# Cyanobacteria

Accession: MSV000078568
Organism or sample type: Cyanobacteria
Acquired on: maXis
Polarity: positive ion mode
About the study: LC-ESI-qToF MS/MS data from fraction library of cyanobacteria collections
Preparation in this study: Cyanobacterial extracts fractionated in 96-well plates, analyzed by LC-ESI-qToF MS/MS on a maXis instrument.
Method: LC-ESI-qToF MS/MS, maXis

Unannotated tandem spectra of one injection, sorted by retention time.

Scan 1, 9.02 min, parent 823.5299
(243.0822 316) (301.0922 312) (313.2711 383) (387.2129 364) (497.3063 482) (498.3107 356) (587.4648 336) (700.3899 265) (819.4739 265) (821.4919 1000)

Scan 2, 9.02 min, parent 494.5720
(201.1619 659) (226.9514 1000) (228.0547 736) (239.1480 560) (245.0286 538) (288.9186 627) (409.1997 538) (432.2426 571) (475.7835 604) (492.5324 934)

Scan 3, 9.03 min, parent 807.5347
(185.0434 167) (313.2753 407) (333.2027 208) (349.2399 137) (497.3035 336) (551.2773 299) (715.3952 246) (803.4848 359) (804.4875 468) (805.5024 1000)

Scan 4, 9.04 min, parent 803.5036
(107.0903 276) (301.0863 366) (491.2605 609) (497.3073 800) (551.2806 327) (633.3247 471) (713.3843 320) (715.3992 402) (716.4059 297) (801.4812 1000)

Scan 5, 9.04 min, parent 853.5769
(226.9609 429) (237.1611 351) (379.2357 450) (497.3065 398) (599.3130 497) (691.5018 424) (781.5141 361) (785.4848 356) (851.4983 576) (851.5452 1000)

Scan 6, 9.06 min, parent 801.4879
(313.2741 87) (383.1314 66) (491.2625 95) (519.2844 99) (520.2970 62) (633.3259 488) (634.3362 81) (715.3920 62) (783.4680 123) (801.4765 1000)

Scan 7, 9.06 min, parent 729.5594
(98.0639 88) (186.1209 82) (226.9494 82) (264.1405 91) (286.2408 85) (373.1182 85) (455.2089 93) (469.9683 90) (601.4064 87) (729.5504 1000)

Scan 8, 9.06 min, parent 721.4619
(125.1372 716) (219.1424 636) (239.2381 739) (247.1370 693) (271.1770 739) (299.1073 636) (424.2211 648) (497.3020 750) (498.3203 1000) (620.0771 818)

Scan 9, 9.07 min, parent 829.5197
(243.0808 161) (315.1045 218) (373.1123 196) (560.8602 128) (591.3162 185) (592.3102 131) (783.4844 126) (812.4999 128) (827.4914 444) (829.5079 1000)

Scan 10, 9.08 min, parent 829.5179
(371.1729 443) (578.3103 457) (591.3171 516) (592.3104 493) (593.3184 443) (605.3230 439) (662.3904 448) (739.3971 498) (825.5143 453) (827.4937 1000)

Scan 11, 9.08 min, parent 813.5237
(107.0861 362) (225.1220 379) (313.2682 656) (345.2325 373) (519.2890 1000) (535.2927 898) (749.5301 486) (809.4773 480) (811.4287 379) (811.5046 486)

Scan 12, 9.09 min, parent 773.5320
(129.0930 336) (226.9509 749) (259.2055 413) (285.2411 438) (331.1784 558) (469.2781 826) (549.2700 660) (611.4613 1000) (612.4681 375) (773.5245 575)

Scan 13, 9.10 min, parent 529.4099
(130.1580 84) (131.0929 97) (135.1158 150) (201.1311 94) (265.1339 105) (303.2030 90) (353.2822 155) (354.2875 158) (508.3987 115) (529.4050 1000)

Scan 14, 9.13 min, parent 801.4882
(243.0828 197) (305.1681 179) (313.2705 158) (495.2989 241) (619.4521 275) (673.3557 1000) (674.3621 390) (675.3700 454) (676.3719 367) (713.3809 186)

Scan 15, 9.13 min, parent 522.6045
(99.0795 747) (143.0855 675) (206.1445 747) (257.0526 651) (305.2620 663) (328.7452 687) (353.2852 1000) (430.1359 711) (479.1595 663) (491.4227 699)

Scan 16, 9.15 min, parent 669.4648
(129.0524 959) (199.1407 852) (264.9236 797) (283.2648 838) (313.2712 1000) (412.2056 919) (423.2291 811) (516.7800 973) (651.4475 878) (667.4720 1000)

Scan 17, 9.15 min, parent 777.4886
(433.2829 179) (469.2730 432) (479.3865 229) (542.2751 192) (549.2589 203) (553.2974 387) (601.4370 195) (659.7556 192) (773.5222 317) (777.4783 1000)

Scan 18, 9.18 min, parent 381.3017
(109.0995 138) (200.8601 77) (219.0151 62) (225.9258 85) (229.8528 69) (299.8849 66) (303.1404 69) (365.3408 82) (378.2826 77) (381.2962 1000)

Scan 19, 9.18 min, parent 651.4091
(137.0940 179) (292.2277 144) (423.2283 149) (425.2534 168) (550.3546 165) (615.4233 1000) (615.4845 163) (616.4249 341) (617.4379 160) (633.4037 283)

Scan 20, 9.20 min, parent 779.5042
(351.2529 142) (363.2112 142) (423.3434 268) (457.1911 147) (469.2711 194) (494.5617 178) (549.2528 171) (553.3030 192) (651.3804 140) (777.4752 1000)

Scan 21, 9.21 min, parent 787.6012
(189.1576 53) (313.2674 67) (335.2542 64) (361.2641 52) (597.0627 57) (607.4330 69) (622.4963 52) (699.1953 63) (785.4861 92) (787.5900 1000)

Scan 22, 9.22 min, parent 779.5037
(301.0894 610) (302.0934 370) (373.1072 470) (469.2783 1000) (470.2777 525) (541.3000 665) (555.3184 365) (612.3780 378) (761.4757 630) (777.4796 845)

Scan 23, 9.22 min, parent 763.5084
(317.2083 235) (447.2935 189) (469.2770 1000) (470.2808 332) (505.3919 201) (535.2875 388) (536.2887 235) (583.4337 214) (601.4423 177) (605.4697 226)

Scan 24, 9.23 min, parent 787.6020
(107.0862 521) (281.1916 555) (311.2567 504) (335.2564 1000) (361.2796 638) (507.2712 739) (571.4386 512) (627.4676 546) (677.4296 504) (785.4864 681)

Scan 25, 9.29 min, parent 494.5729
(220.9339 667) (242.2825 693) (251.2080 720) (265.7888 653) (271.8912 693) (285.2442 667) (288.9132 720) (414.8196 707) (476.3225 1000) (491.3955 720)

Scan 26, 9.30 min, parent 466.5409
(158.9927 516) (209.1525 615) (214.2552 549) (234.2246 505) (242.2794 1000) (341.7098 681) (410.2354 648) (445.3773 692) (447.3816 528) (463.8130 747)

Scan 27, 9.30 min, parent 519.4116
(142.9318 288) (201.1593 304) (213.2336 277) (270.3153 598) (283.2644 283) (285.2401 299) (335.1230 283) (341.0662 310) (515.3553 391) (519.4058 1000)

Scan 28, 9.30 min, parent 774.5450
(285.2406 365) (469.2778 986) (541.2922 415) (597.3627 193) (611.3722 172) (651.4053 190) (653.3861 522) (693.4149 696) (733.4477 1000) (761.4797 379)

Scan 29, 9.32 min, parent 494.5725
(175.1436 803) (285.2440 803) (288.9218 1000) (328.0052 845) (355.1691 676) (357.6866 747) (437.1185 690) (442.9217 690) (464.7601 704) (491.4394 789)

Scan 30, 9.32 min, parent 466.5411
(173.0113 57) (225.0591 57) (242.2855 117) (243.3027 80) (287.1296 62) (317.1706 74) (360.7761 73) (400.7130 63) (450.8062 62) (466.5345 1000)

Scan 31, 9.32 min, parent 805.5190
(313.2758 390) (385.1966 273) (469.2769 276) (491.2629 299) (497.3061 302) (521.3029 292) (565.2955 406) (709.4564 286) (802.0435 451) (803.4896 1000)

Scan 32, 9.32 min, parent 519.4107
(119.0868 325) (133.1013 362) (177.9282 344) (270.3083 307) (281.0010 350) (301.1684 331) (363.2072 356) (455.2075 319) (502.3934 301) (519.4070 1000)

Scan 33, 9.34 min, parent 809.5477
(497.3056 238) (498.3150 185) (551.2844 200) (553.2983 157) (554.3005 166) (637.3844 232) (774.5041 149) (805.5046 284) (806.5089 316) (807.5173 1000)

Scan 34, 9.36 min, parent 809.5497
(333.2027 303) (335.2161 199) (469.2813 119) (497.3066 312) (498.3026 140) (519.2896 150) (553.3016 262) (805.5087 303) (806.5058 288) (807.5203 1000)

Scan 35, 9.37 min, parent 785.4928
(133.1036 488) (187.1401 528) (273.1825 536) (335.2542 608) (382.2649 520) (493.2742 480) (507.2605 728) (533.2651 520) (781.4985 1000) (782.5031 600)

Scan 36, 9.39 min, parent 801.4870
(226.9535 113) (313.2734 151) (315.1050 237) (413.2632 179) (414.2601 110) (519.2938 168) (523.2555 128) (633.3318 145) (717.4160 121) (801.4756 1000)

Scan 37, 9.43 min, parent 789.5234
(149.0984 316) (313.2811 356) (346.2211 269) (349.2383 371) (495.2927 1000) (517.7990 300) (535.2913 462) (609.4468 312) (786.4808 502) (787.5880 292)

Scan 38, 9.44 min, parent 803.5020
(333.2006 583) (495.2879 646) (497.3116 1000) (551.2834 714) (567.3161 374) (633.3289 475) (637.3640 360) (787.4958 481) (801.4646 377) (801.5428 377)

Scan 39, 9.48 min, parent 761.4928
(211.2039 248) (286.2416 202) (293.2118 222) (311.2528 342) (313.2741 190) (316.1945 177) (469.2766 1000) (533.2689 280) (534.2698 184) (585.4406 177)

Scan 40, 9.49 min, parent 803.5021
(301.0871 322) (313.2757 510) (315.1015 339) (333.2030 416) (495.2920 367) (497.3121 1000) (551.2806 376) (591.3065 313) (719.4315 595) (801.5397 530)

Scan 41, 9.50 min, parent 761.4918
(226.9539 255) (285.2362 276) (311.2583 244) (313.2748 263) (315.1893 292) (469.2757 1000) (470.2731 186) (533.2717 553) (585.4473 169) (603.4949 154)

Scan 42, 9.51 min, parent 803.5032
(243.0791 370) (313.2713 483) (495.2902 634) (497.3063 1000) (551.2809 596) (679.3979 418) (719.4301 364) (787.4877 433) (801.5477 395) (803.4939 427)

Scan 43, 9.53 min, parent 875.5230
(299.0685 203) (433.1703 186) (474.2049 145) (497.3197 143) (805.5031 164) (807.5225 1000) (808.5267 404) (809.5363 153) (829.4984 159) (831.5109 174)

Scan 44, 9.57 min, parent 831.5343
(385.1948 611) (507.3995 451) (607.3391 446) (608.3516 503) (663.4205 480) (703.4033 537) (743.4293 566) (761.4790 823) (762.4738 480) (829.5038 1000)

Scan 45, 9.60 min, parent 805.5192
(301.0823 182) (497.3069 387) (499.3160 182) (551.2733 292) (633.3190 182) (675.3688 1000) (676.3701 341) (801.5613 178) (802.0512 417) (803.4913 543)

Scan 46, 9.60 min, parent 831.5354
(243.0794 595) (469.1996 503) (507.4121 1000) (521.3105 630) (607.3621 457) (703.4053 942) (743.4208 544) (744.4359 474) (762.4668 491) (785.4810 561)

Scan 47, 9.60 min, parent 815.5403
(307.1911 386) (315.2703 428) (399.1332 450) (511.9949 521) (521.3068 457) (535.2914 578) (637.4178 478) (811.5023 1000) (812.5201 521) (813.4478 414)

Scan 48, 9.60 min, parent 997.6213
(226.9463 200) (338.1138 117) (703.3225 108) (717.5342 106) (751.4440 101) (886.7559 104) (908.5001 135) (914.2834 110) (995.5978 126) (997.6087 1000)

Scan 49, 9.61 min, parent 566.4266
(175.0463 66) (226.9533 172) (234.1447 1000) (235.1492 140) (362.9269 67) (363.9276 74) (434.8997 82) (466.5563 80) (499.3293 68) (542.6872 68)

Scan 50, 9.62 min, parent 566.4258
(121.1067 72) (158.9628 113) (226.9522 207) (234.1472 1000) (235.1511 97) (290.1631 76) (361.1812 76) (430.9097 92) (563.3885 97) (564.3944 126)

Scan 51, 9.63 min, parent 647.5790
(123.1169 825) (133.0119 800) (209.1411 813) (217.1306 875) (289.1841 1000) (400.3232 688) (438.1934 700) (625.0868 775) (643.4420 788) (644.5293 850)

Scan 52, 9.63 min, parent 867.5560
(226.9566 332) (451.2235 237) (689.4597 407) (707.4286 315) (708.4374 366) (737.4755 244) (821.4935 1000) (822.4941 512) (849.5272 237) (865.5181 241)

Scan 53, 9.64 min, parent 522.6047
(174.9909 354) (269.1805 442) (270.3157 1000) (351.1782 347) (381.7668 422) (418.1337 361) (494.0062 531) (520.2509 354) (520.4869 388) (520.5849 599)

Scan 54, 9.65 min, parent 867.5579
(226.9486 267) (303.1934 209) (603.4220 294) (689.4547 309) (691.4399 271) (707.4343 390) (708.4330 305) (821.5007 1000) (822.5062 576) (823.5093 235)

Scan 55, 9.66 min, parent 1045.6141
(204.0687 538) (248.1667 519) (411.1796 641) (412.1761 877) (430.9073 556) (483.2232 528) (534.2914 1000) (535.2939 641) (623.3704 528) (844.5030 538)

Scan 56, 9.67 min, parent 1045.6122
(204.0630 505) (226.9541 495) (349.2524 283) (411.1729 566) (522.6095 293) (534.2917 1000) (535.2949 682) (591.2659 288) (852.3408 273) (980.5985 354)

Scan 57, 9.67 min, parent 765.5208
(271.1728 254) (275.1629 250) (313.2753 1000) (469.2769 525) (470.2779 272) (498.8930 246) (586.4698 449) (761.4808 772) (762.4825 591) (763.4922 656)

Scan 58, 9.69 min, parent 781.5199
(301.0902 153) (315.1031 177) (469.2765 376) (470.2772 148) (541.2962 247) (597.3590 183) (693.4187 1000) (694.4215 186) (763.4981 215) (779.5026 302)

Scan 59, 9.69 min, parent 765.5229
(285.2419 43) (313.2725 44) (469.2762 188) (470.2834 107) (537.3049 88) (538.3089 42) (585.4495 34) (761.4729 68) (763.5053 71) (765.5116 1000)

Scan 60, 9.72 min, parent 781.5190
(301.0881 118) (373.1066 154) (385.1823 136) (469.2755 364) (541.2970 217) (693.4161 316) (694.4225 154) (763.4925 182) (779.4958 450) (781.5075 1000)

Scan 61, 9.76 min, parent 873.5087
(226.9498 273) (353.1686 166) (497.3075 135) (805.5049 917) (806.5060 237) (807.5198 1000) (808.5222 370) (809.5336 216) (827.4819 161) (829.4913 197)

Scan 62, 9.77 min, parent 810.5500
(239.2387 32) (497.3128 71) (498.3135 65) (549.2691 31) (550.2646 28) (551.2896 94) (552.2790 31) (806.5062 186) (807.5204 1000) (808.5262 648)

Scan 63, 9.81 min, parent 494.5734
(156.9465 666) (203.0239 529) (242.2888 1000) (254.2773 540) (270.3137 621) (307.1283 598) (385.2086 621) (440.7257 839) (453.4854 689) (490.6591 563)

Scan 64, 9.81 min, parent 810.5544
(226.9482 177) (314.2780 133) (335.2148 148) (497.3087 335) (498.3087 121) (553.2954 194) (806.5081 252) (807.5213 1000) (808.5239 623) (808.5978 196)

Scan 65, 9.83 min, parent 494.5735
(213.1492 333) (226.9536 583) (242.2847 1000) (268.3034 333) (288.9208 924) (371.1205 409) (378.8170 333) (410.9127 356) (427.2751 341) (492.5447 561)

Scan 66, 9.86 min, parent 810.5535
(443.1857 185) (469.2864 261) (495.2855 197) (497.3043 367) (498.3118 190) (553.2891 608) (720.4439 192) (806.5088 221) (807.5168 1000) (808.5224 989)

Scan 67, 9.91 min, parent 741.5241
(179.1424 193) (277.2169 395) (285.2419 600) (286.2461 131) (351.2497 113) (561.4512 1000) (562.4522 390) (563.4590 124) (579.4629 219) (580.4648 141)

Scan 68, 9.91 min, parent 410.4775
(181.0455 80) (210.0401 77) (233.0808 81) (266.0714 77) (313.0409 94) (367.1822 92) (368.2203 78) (369.0037 88) (369.2293 85) (410.4727 1000)

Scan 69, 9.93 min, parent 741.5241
(179.1430 390) (185.1321 275) (277.2144 256) (285.2452 773) (286.2425 235) (351.2512 357) (561.4493 1000) (562.4521 583) (579.4611 624) (580.4624 363)

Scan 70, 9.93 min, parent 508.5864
(105.0691 91) (191.1365 91) (239.2315 88) (256.3062 96) (371.1670 126) (377.2153 98) (469.8077 98) (505.3426 87) (506.5871 93) (508.5805 1000)

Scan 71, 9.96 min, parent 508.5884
(123.1147 96) (164.1129 96) (212.0902 141) (248.0949 98) (256.3159 85) (306.9332 92) (339.2018 90) (371.1541 99) (399.1573 90) (508.5809 1000)

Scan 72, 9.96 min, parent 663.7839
(226.9503 566) (504.2364 581) (566.2830 682) (567.2833 543) (570.3734 519) (593.2798 620) (599.4357 620) (644.4362 558) (649.2977 1000) (661.4457 543)

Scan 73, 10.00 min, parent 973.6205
(226.9501 1000) (227.9528 454) (362.9272 623) (363.0939 377) (430.9161 429) (547.2367 566) (659.3613 418) (731.3731 403) (759.3868 403) (803.4593 393)

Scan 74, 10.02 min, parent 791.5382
(285.2394 214) (333.2444 220) (469.2799 392) (517.2758 1000) (518.2825 250) (537.3052 220) (747.5055 208) (761.4822 226) (789.5302 347) (789.6541 220)

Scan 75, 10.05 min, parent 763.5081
(229.1477 200) (313.2712 294) (317.2064 162) (467.3716 164) (469.2776 545) (489.2321 139) (535.2867 301) (587.4567 111) (605.5110 106) (761.4789 1000)

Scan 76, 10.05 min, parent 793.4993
(226.9501 129) (286.2484 161) (495.2927 217) (497.3126 217) (517.2736 668) (518.2803 157) (761.4849 576) (762.4827 281) (790.5185 138) (791.5234 1000)

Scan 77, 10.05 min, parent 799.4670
(226.9468 163) (313.2717 197) (469.2769 157) (590.4775 187) (761.4791 1000) (762.4798 510) (763.4881 468) (795.5001 189) (797.4517 625) (799.4570 390)

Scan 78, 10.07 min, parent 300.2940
(97.0982 363) (235.1246 496) (239.2525 354) (257.2398 434) (279.1986 345) (298.3156 1000)

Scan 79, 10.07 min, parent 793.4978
(313.2712 112) (497.3049 152) (498.3058 176) (533.2626 103) (535.2863 164) (761.4808 416) (762.4882 189) (789.5065 164) (790.5243 207) (791.5223 1000)

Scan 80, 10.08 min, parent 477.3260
(153.0585 232) (270.0430 166) (313.2621 169) (395.2848 202) (410.7953 166) (419.2492 180) (445.8078 176) (474.3604 235) (474.4566 169) (475.3296 1000)

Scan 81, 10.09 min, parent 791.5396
(285.2419 196) (313.2728 601) (314.2794 203) (491.2618 219) (497.3083 787) (498.3120 333) (535.2876 346) (536.2863 209) (543.2979 194) (789.5101 1000)

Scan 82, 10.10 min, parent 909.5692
(226.9493 876) (405.1390 402) (421.2360 431) (581.1553 423) (631.3148 1000) (632.3358 525) (634.8863 723) (681.3386 431) (849.5646 387) (906.5700 402)

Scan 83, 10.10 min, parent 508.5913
(117.0689 512) (129.0972 408) (135.0808 400) (142.9384 392) (179.1859 472) (239.2032 392) (257.1539 456) (353.2769 424) (506.4218 1000) (507.0454 400)

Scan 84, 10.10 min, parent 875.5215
(498.3134 77) (551.2811 133) (721.4451 70) (722.4518 83) (807.5175 1000) (808.5256 357) (809.5272 259) (810.5278 66) (829.4990 181) (831.5291 80)

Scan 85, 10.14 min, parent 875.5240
(497.3083 29) (579.3109 72) (619.2998 33) (807.5222 1000) (808.5259 439) (809.5267 144) (810.5305 42) (829.5026 124) (830.5026 73) (831.5112 29)

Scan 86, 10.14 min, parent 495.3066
(195.1306 15) (251.0822 16) (270.3138 27) (288.9170 15) (343.1872 18) (381.3049 15) (393.2823 15) (492.3408 15) (493.5451 24) (495.3007 1000)

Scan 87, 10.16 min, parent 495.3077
(158.9677 702) (221.2447 738) (226.9475 726) (242.2870 881) (270.3130 976) (355.1921 845) (413.2636 774) (415.2698 726) (421.3554 702) (479.3653 1000)

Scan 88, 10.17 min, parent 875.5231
(551.2811 29) (552.2817 28) (579.3101 89) (619.2986 38) (807.5209 1000) (808.5236 490) (809.5268 210) (829.5084 114) (830.5105 66) (875.5208 27)

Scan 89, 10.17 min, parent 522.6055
(184.8889 976) (200.1501 646) (270.3158 866) (320.8466 732) (383.1917 610) (388.8461 634) (413.2737 964) (471.3360 683) (488.7652 683) (520.5819 1000)

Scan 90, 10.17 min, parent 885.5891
(413.2673 345) (414.2692 96) (494.5635 318) (495.2992 1000) (495.5680 89) (496.3043 339) (497.3065 104) (536.3263 76) (881.5611 51) (883.5431 57)

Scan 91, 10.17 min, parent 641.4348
(269.1735 123) (285.2419 986) (286.2480 172) (413.2104 171) (414.2215 150) (479.3717 1000) (480.3735 407) (623.4090 151) (624.4147 135) (624.4237 99)

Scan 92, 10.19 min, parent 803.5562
(285.2402 74) (413.2658 1000) (414.2690 203) (467.2591 76) (479.3725 114) (497.3223 75) (579.3119 208) (681.4129 104) (709.4444 69) (761.4815 118)

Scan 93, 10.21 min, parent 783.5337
(275.2013 219) (285.2436 197) (391.2828 275) (413.2682 201) (451.3754 281) (559.4355 284) (780.8536 199) (781.5098 234) (781.5554 296) (783.5242 1000)

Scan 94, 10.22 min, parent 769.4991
(226.9525 1000) (275.1952 371) (430.9119 590) (498.9049 555) (587.4635 391) (587.5223 445) (606.4786 496) (765.5066 617) (766.5183 434) (767.5289 899)

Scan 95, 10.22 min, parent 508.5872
(112.0211 73) (188.1464 81) (194.1061 71) (226.9494 91) (283.2815 81) (354.3600 82) (363.2762 78) (390.3039 88) (433.7967 84) (508.5818 1000)

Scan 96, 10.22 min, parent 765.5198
(226.9462 263) (273.1816 231) (313.2739 375) (347.2215 206) (469.2804 421) (588.4655 176) (603.4573 324) (604.4616 194) (605.4703 275) (763.4954 1000)

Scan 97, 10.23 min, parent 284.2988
(212.8910 20) (243.8847 32) (245.8835 19) (247.1679 19) (263.8878 19) (265.2507 18) (268.2979 18) (282.0533 17) (282.2740 17) (284.2950 1000)

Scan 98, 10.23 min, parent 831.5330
(226.9485 386) (315.1047 517) (469.2732 363) (497.3050 498) (498.3068 421) (705.4240 1000) (706.4147 560) (747.4841 344) (763.4970 483) (764.4943 305)

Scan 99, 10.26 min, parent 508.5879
(91.0510 611) (184.9737 1000) (226.9533 589) (233.1051 655) (240.2731 644) (353.2814 589) (374.8802 633) (442.8886 600) (453.7864 944) (506.3213 667)

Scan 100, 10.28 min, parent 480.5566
(105.0650 788) (241.2830 712) (257.2982 757) (285.2468 1000) (285.8531 712) (404.0431 818) (447.4534 742) (461.3690 894) (477.7703 1000) (478.4840 667)

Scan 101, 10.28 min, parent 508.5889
(90.9808 117) (167.0118 93) (197.1206 95) (228.0641 77) (229.8014 87) (270.3073 100) (281.2883 85) (306.8928 117) (441.2985 96) (508.5816 1000)

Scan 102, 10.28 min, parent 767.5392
(226.9561 200) (469.2811 180) (491.2602 192) (498.8997 214) (566.8815 180) (587.4653 206) (634.8635 188) (764.5085 269) (765.4999 458) (767.5284 1000)

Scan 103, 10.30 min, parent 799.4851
(226.9490 66) (469.2794 58) (470.2723 56) (479.2589 91) (479.3708 103) (535.2861 117) (763.4946 1000) (764.5005 371) (765.5077 70) (797.5925 79)

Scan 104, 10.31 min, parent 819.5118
(149.0934 122) (517.2747 281) (518.2755 119) (522.6014 90) (543.2968 173) (544.2936 109) (777.4980 118) (816.5295 95) (817.5426 146) (819.5027 1000)

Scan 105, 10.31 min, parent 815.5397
(158.9613 234) (161.1257 242) (226.9508 227) (230.1489 238) (479.3773 282) (497.3060 323) (517.2795 1000) (586.4448 294) (813.5250 275) (815.5284 461)

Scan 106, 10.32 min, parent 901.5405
(226.9529 155) (465.3666 78) (579.3079 226) (763.4882 78) (767.5374 82) (833.5342 1000) (834.5422 696) (835.5415 209) (836.5549 101) (856.5192 76)

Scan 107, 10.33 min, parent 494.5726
(158.9628 629) (226.9530 555) (241.2677 642) (270.3143 1000) (343.0175 642) (363.8188 555) (414.2690 716) (454.9536 704) (484.0733 568) (492.5389 593)

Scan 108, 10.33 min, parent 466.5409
(132.1526 774) (151.1761 925) (173.0117 906) (185.0280 811) (219.1156 981) (270.3137 830) (279.8150 925) (375.9835 849) (391.3073 1000) (403.2277 925)

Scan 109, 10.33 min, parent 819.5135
(176.1172 134) (183.1189 128) (425.7592 139) (485.4098 147) (518.2855 163) (543.2910 230) (815.5383 165) (816.5331 157) (817.5393 250) (819.5058 1000)

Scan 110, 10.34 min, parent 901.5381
(537.2997 68) (561.3970 59) (579.3266 89) (619.3007 75) (831.5209 69) (833.5373 1000) (834.5378 702) (835.5439 116) (836.5282 61) (855.5302 109)

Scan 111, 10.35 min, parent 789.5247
(123.1171 176) (313.2775 195) (315.1884 335) (441.2546 180) (475.3188 176) (497.3075 1000) (498.3098 425) (533.2719 485) (535.2850 238) (787.5392 257)

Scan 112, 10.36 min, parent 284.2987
(109.0997 750) (116.9746 691) (135.0513 720) (141.1863 794) (161.1412 706) (201.1794 691) (211.2044 971) (244.8829 750) (247.9290 676) (282.2758 1000)

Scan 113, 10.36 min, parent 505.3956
(186.8819 484) (194.1034 526) (270.3089 589) (368.2208 568) (388.8546 484) (465.1780 663) (483.7802 516) (503.1087 537) (503.3366 537) (505.3900 1000)

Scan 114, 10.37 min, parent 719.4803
(207.1285 96) (226.9547 148) (265.9614 105) (266.1854 96) (322.2140 109) (441.2438 351) (519.3032 189) (651.8660 98) (717.1528 259) (719.4702 1000)

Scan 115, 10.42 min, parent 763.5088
(275.1940 51) (399.3574 42) (522.6006 62) (535.2886 123) (536.3029 55) (537.3102 63) (539.3606 46) (587.4635 90) (761.4990 46) (763.4980 1000)

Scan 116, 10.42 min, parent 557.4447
(137.1296 82) (192.1345 63) (247.8387 80) (253.2130 91) (321.1616 70) (420.8832 63) (437.2745 80) (555.4864 75) (555.5896 71) (557.4386 1000)

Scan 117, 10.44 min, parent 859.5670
(320.8677 79) (535.2831 91) (579.3066 103) (580.3068 68) (731.4257 66) (789.5184 65) (790.5237 84) (791.5224 175) (793.5571 95) (859.5583 1000)

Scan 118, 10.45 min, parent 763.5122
(158.9657 669) (179.1203 475) (349.2400 453) (361.9771 453) (470.2688 504) (508.5820 561) (511.8480 460) (522.5970 1000) (537.3199 504) (606.4596 475)
